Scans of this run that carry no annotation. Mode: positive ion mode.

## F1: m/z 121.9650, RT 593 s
**High (>20%)** 121.9634	103.9579
**Mid (5-20%)** 106.0650

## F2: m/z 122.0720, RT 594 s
**High (>20%)** 122.0708	116.8996	82.0638	83.0623	79.0435

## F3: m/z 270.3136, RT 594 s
**High (>20%)** 230.1439	147.0158	190.1001	135.0025	149.0652	151.1037	252.1631	151.9987	227.1554	134.9773	80.9486

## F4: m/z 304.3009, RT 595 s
**High (>20%)** 304.3029	168.0375	212.2390
**Mid (5-20%)** 80.9508	190.0195	302.1353	232.0928	261.1455	191.0129	104.0063	158.0940	234.9768	243.1446	201.0833	284.2578
**Low (<5%)** 213.2405	170.0331

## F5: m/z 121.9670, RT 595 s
**High (>20%)** 121.9662
**Mid (5-20%)** 82.0632

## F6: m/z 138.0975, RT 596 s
**High (>20%)** 80.9463	98.0591	122.0848	111.0942

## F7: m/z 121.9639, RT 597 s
**High (>20%)** 121.9659
**Mid (5-20%)** 95.0571

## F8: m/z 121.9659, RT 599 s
**High (>20%)** 122.0730	121.9674	122.0936	121.0741

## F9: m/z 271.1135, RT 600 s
**High (>20%)** 271.1136	230.1411	254.2583	211.1132	227.1569	173.9959	213.1158	121.0985	226.1444	174.0967	269.1504
**Mid (5-20%)** 227.2500	210.9724	268.8494

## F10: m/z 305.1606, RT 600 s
**High (>20%)** 305.1573
**Mid (5-20%)** 212.2371	168.0378	91.0541	303.1395	190.0228	80.9486	221.1174	213.2418	147.0130	87.9748
**Low (<5%)** 104.0085	167.9838	92.0570	191.1425	235.8651	164.9184	192.1107	303.3046	258.0142	169.0423

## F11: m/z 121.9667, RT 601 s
**High (>20%)** 121.9666	95.0623
**Mid (5-20%)** 83.9282	103.9526

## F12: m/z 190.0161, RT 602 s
**High (>20%)** 104.0075	87.9764
**Mid (5-20%)** 107.0603	105.0024	148.0877	147.0132	149.0716	122.0225	146.0556	162.1055	122.0534	80.9519	188.1024	165.9792	174.1387	161.1042	172.0874

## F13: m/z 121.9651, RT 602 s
**High (>20%)** 121.9664	120.0694

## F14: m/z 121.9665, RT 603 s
**High (>20%)** 121.9659	106.0651

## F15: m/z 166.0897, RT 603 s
**High (>20%)** 124.0870
**Mid (5-20%)** 148.0849
**Low (<5%)** 125.0906	149.0851	83.0550

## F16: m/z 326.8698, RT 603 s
**High (>20%)** 90.9767	158.9642
**Mid (5-20%)** 190.9138	200.0771	124.0878	147.0086	159.9744	191.0243	325.1061	87.9766	189.0131
**Low (<5%)** 269.1761	286.9957	192.0212

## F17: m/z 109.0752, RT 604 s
**High (>20%)** 109.0763
**Mid (5-20%)** 83.0628

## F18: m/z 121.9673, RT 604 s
**High (>20%)** 121.9668
**Mid (5-20%)** 81.0463

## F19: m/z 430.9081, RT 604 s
**High (>20%)** 226.9510	429.2911	90.9755	158.9629
**Mid (5-20%)** 105.0069	159.9658	298.0811	361.2324	147.0120	363.9656	371.0602	415.2554	301.0674	428.3022	179.0018	212.1483	314.9835	391.0242

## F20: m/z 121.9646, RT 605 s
**High (>20%)** 121.9649	122.0969
**Mid (5-20%)** 122.0806	121.0776

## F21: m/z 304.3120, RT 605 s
**High (>20%)** 190.0191	91.0555	147.0158	104.0090	212.2376	168.0365	87.9765	262.9886	181.0004	148.0105	113.0604	191.0248	201.1401	243.0147	170.0282	236.9925	258.0138	302.0843

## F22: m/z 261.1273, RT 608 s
**High (>20%)** 90.9762	161.1019	203.1300	132.0863	259.1115	107.0600	175.0934

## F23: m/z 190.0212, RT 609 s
**High (>20%)** 104.0073	87.9765	147.0133
**Mid (5-20%)** 150.0997	125.0379	118.0388	120.9837	121.0384	148.0486	172.0863	147.9168	105.0033	167.9400

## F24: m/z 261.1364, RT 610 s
**High (>20%)** 175.0765	221.1122	215.1795	232.0997	126.0277	186.0818	203.0976	125.0317	179.1014	201.1049	204.9873

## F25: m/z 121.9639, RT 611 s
**High (>20%)** 121.9665	122.0969	122.0709	121.0855

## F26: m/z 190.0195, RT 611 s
**High (>20%)** 104.0088	87.9771
**Mid (5-20%)** 130.0216	147.0163	122.0192	172.0324	90.9773	84.0437	148.0899	159.1010	108.9041	149.0720	104.0352	125.0695
**Low (<5%)** 106.9040	148.9359

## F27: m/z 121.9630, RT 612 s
**High (>20%)** 80.0487

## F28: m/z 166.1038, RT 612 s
**High (>20%)** 124.0868
**Mid (5-20%)** 125.0829
**Low (<5%)** 149.0892

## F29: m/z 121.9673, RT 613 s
**High (>20%)** 121.9653
**Mid (5-20%)** 80.9376

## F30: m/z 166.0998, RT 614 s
**High (>20%)** 124.0866	166.0974
**Mid (5-20%)** 125.0854	148.0881
**Low (<5%)** 149.0862	138.1113	109.0667	137.0802

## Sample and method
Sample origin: Homo sapiens
Acquired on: maXis
Study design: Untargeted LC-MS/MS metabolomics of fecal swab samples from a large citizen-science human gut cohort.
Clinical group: unhealthy (not otherwise specified)
Material: feces
Extract: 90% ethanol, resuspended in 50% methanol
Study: AmericanGut3K dataset
Keywords: Fecal
MassIVE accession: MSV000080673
